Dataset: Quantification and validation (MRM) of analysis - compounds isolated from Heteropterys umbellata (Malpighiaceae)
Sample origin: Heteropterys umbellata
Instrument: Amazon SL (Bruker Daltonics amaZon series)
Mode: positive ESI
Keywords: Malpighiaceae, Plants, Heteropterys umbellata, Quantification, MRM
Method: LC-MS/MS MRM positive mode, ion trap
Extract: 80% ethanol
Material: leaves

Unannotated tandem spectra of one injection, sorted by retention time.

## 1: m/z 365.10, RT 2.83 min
strong (>30%): 365.10 364.03

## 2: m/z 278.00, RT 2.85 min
strong (>30%): 277.98 275.93
medium (5-30%): 278.15

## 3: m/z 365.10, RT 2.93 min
strong (>30%): 365.07
medium (5-30%): 364.03

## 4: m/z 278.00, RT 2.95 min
strong (>30%): 277.96 275.95

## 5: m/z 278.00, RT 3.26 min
strong (>30%): 277.95 276.31
medium (5-30%): 276.07

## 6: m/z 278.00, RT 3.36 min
strong (>30%): 277.96 276.14
medium (5-30%): 276.32

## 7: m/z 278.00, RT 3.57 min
strong (>30%): 277.93
medium (5-30%): 275.75 276.34

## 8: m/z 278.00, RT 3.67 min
strong (>30%): 277.92
medium (5-30%): 275.75

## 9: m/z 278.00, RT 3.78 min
strong (>30%): 277.91 277.01

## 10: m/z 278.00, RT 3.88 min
strong (>30%): 277.92 277.06
medium (5-30%): 278.12 278.26

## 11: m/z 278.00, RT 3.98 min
strong (>30%): 277.95
medium (5-30%): 278.17 275.46 276.03
weak (<5%): 278.25 276.26

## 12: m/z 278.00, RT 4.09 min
strong (>30%): 277.98
medium (5-30%): 276.00 275.46
weak (<5%): 278.20 276.27
